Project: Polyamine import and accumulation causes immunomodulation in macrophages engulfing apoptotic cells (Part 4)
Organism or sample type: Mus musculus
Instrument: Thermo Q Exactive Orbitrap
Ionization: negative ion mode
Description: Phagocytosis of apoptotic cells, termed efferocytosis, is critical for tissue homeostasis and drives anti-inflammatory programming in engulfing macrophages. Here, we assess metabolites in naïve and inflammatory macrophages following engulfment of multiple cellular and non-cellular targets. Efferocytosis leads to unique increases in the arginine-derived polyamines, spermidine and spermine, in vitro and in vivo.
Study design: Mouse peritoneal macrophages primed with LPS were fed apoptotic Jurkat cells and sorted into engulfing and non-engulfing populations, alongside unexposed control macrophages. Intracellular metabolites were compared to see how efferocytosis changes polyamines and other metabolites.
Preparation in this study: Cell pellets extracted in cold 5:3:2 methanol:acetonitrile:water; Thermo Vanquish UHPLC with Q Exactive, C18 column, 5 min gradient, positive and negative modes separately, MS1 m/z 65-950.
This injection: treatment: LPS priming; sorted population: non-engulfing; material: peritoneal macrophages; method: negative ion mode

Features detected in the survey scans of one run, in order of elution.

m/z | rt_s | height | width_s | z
256.926 | 268 | 6.7e3 | 4 | -
129.065 | 268 | 6.7e3 | 5 | -
96.031 | 268 | 7.0e3 | 21 | -
201.040 | 269 | 1.1e4 | 31 | -
112.981 | 269 | 1.4e4 | 5 | -
505.987 | 269 | 6.9e3 | 3 | -
157.920 | 270 | 6.7e3 | 3 | -
133.059 | 270 | 5.8e3 | 8 | -
158.955 | 270 | 7.6e3 | 14 | -
200.910 | 270 | 6.7e3 | 3 | -
200.944 | 270 | 8.3e3 | 15 | -
147.030 | 270 | 8.0e3 | 6 | -
174.985 | 270 | 6.5e3 | 5 | -
244.970 | 271 | 7.9e3 | 6 | -
196.894 | 271 | 7.4e3 | 6 | -
78.984 | 271 | 7.3e3 | 10 | -
150.997 | 271 | 6.9e3 | 4 | -
139.002 | 271 | 7.7e3 | 8 | -
155.106 | 273 | 7.4e3 | 9 | -
142.982 | 273 | 8.6e3 | 21 | -
126.935 | 273 | 6.0e3 | 5 | -
116.923 | 273 | 3.2e4 | 25 | -
162.030 | 273 | 8.0e3 | 28 | -
262.976 | 273 | 7.3e3 | 5 | -
154.995 | 273 | 6.8e3 | 3 | -
156.990 | 273 | 6.7e3 | 3 | -
151.014 | 273 | 6.2e3 | 2 | -
112.988 | 274 | 1.4e4 | 4 | -
123.030 | 274 | 7.8e3 | 12 | -
118.898 | 274 | 6.6e3 | 3 | -
150.998 | 274 | 6.5e3 | 6 | -
139.039 | 274 | 8.4e3 | 8 | -
426.021 | 275 | 8.3e3 | 12 | -
119.043 | 275 | 7.2e3 | 4 | -
126.066 | 275 | 7.0e3 | 2 | -
144.073 | 275 | 6.5e3 | 7 | -
148.039 | 275 | 5.8e3 | 4 | -
174.933 | 276 | 8.5e3 | 13 | -
125.059 | 276 | 8.9e3 | 33 | -
109.035 | 276 | 7.0e3 | 8 | -
83.995 | 277 | 8.5e3 | 18 | -
167.056 | 277 | 7.4e3 | 6 | -
200.910 | 277 | 6.9e3 | 6 | -
109.022 | 277 | 8.3e3 | 11 | -
149.023 | 277 | 7.8e3 | 8 | -
97.011 | 277 | 7.5e3 | 12 | -
123.044 | 277 | 7.2e3 | 3 | -
135.066 | 277 | 7.0e3 | 10 | -
204.903 | 277 | 5.2e3 | 4 | -
212.910 | 278 | 9.0e3 | 21 | -
129.004 | 278 | 6.3e3 | 9 | -
186.077 | 278 | 6.1e3 | 3 | -
256.846 | 278 | 5.9e3 | 3 | -
130.956 | 278 | 8.0e3 | 12 | -
154.927 | 278 | 7.7e3 | 12 | -
111.026 | 278 | 7.6e3 | 10 | -
86.006 | 278 | 7.6e3 | 15 | -
93.033 | 278 | 6.7e3 | 10 | -
174.991 | 278 | 6.5e3 | 4 | -
129.065 | 278 | 6.1e3 | 6 | -
133.922 | 279 | 7.4e3 | 10 | -
157.010 | 279 | 7.2e3 | 8 | -
256.902 | 279 | 6.8e3 | 4 | -
118.898 | 279 | 6.7e3 | 11 | -
138.018 | 279 | 2.3e4 | 3 | -
68.997 | 279 | 6.7e3 | 3 | -
90.026 | 279 | 6.4e3 | 12 | -
213.185 | 280 | 6.4e3 | 8 | -
170.045 | 280 | 6.3e3 | 6 | -
177.077 | 280 | 6.2e3 | 4 | -
112.988 | 281 | 1.1e4 | 7 | -
205.072 | 281 | 5.4e3 | 4 | -
116.932 | 281 | 2.8e4 | 13 | -
88.998 | 282 | 6.0e3 | 8 | -
165.077 | 282 | 6.9e3 | 10 | -
505.988 | 282 | 6.1e3 | 3 | -
93.044 | 282 | 5.9e3 | 5 | -
117.931 | 282 | 5.4e3 | 4 | -
164.977 | 282 | 5.2e3 | 3 | -
126.066 | 283 | 7.7e3 | 8 | -
92.010 | 283 | 6.4e3 | 5 | -
161.011 | 283 | 5.6e3 | 2 | -
153.945 | 284 | 7.1e3 | 7 | -
256.846 | 284 | 5.6e3 | 5 | -
173.056 | 284 | 5.0e3 | 3 | -
138.018 | 285 | 2.6e4 | 12 | -
244.874 | 285 | 5.9e3 | 7 | -
109.043 | 285 | 5.8e3 | 5 | -
135.066 | 285 | 5.7e3 | 5 | -
142.012 | 285 | 5.5e3 | 8 | -
181.051 | 285 | 5.4e3 | 6 | -
83.022 | 286 | 4.6e4 | 5 | -
96.976 | 286 | 2.9e4 | 3 | -
157.920 | 286 | 6.6e3 | 14 | -
90.026 | 286 | 6.4e3 | 8 | -
117.931 | 286 | 5.3e3 | 4 | -
129.065 | 286 | 6.5e3 | 6 | -
160.934 | 286 | 6.2e3 | 9 | -
125.042 | 286 | 6.2e3 | 5 | -
126.995 | 286 | 4.9e3 | 5 | -
131.035 | 287 | 6.7e3 | 6 | -
194.056 | 287 | 6.7e3 | 9 | -
184.967 | 287 | 8.0e3 | 10 | -
116.985 | 287 | 6.3e3 | 5 | -
186.076 | 287 | 5.1e3 | 7 | -
97.011 | 288 | 6.9e3 | 11 | -
200.910 | 288 | 6.5e3 | 5 | -
123.030 | 288 | 4.9e3 | 4 | -
248.960 | 289 | 5.7e3 | 7 | -
220.913 | 290 | 8.1e3 | 9 | -
135.971 | 290 | 7.3e3 | 5 | -
88.998 | 290 | 5.3e3 | 5 | -
105.029 | 290 | 6.1e3 | 8 | -
133.981 | 291 | 5.6e3 | 9 | -
153.041 | 292 | 5.2e3 | 4 | -
176.045 | 292 | 6.4e3 | 4 | -
133.922 | 292 | 6.0e3 | 9 | -
91.039 | 292 | 5.4e3 | 3 | -
184.076 | 293 | 6.6e3 | 17 | -
155.081 | 293 | 5.7e3 | 7 | -
150.998 | 293 | 6.7e3 | 5 | -
92.010 | 293 | 5.6e3 | 5 | -
118.917 | 294 | 6.9e3 | 4 | -
138.018 | 294 | 2.0e4 | 3 | -
158.943 | 294 | 6.8e3 | 6 | -
116.985 | 294 | 6.8e3 | 4 | -
177.077 | 294 | 6.7e3 | 9 | -
174.933 | 294 | 6.3e3 | 10 | -
201.025 | 294 | 6.0e3 | 5 | -
248.960 | 295 | 7.2e3 | 4 | -
181.051 | 295 | 6.3e3 | 4 | -
161.011 | 295 | 6.2e3 | 3 | -
223.019 | 295 | 7.4e3 | 6 | -
205.072 | 295 | 5.6e3 | 3 | -
96.031 | 295 | 6.0e3 | 8 | -
155.106 | 296 | 6.6e3 | 9 | -
149.023 | 296 | 6.6e3 | 5 | -
129.004 | 296 | 6.5e3 | 5 | -
109.984 | 296 | 6.5e3 | 5 | -
164.977 | 296 | 6.3e3 | 5 | -
117.931 | 297 | 6.9e3 | 5 | -
111.027 | 298 | 7.2e3 | 8 | -
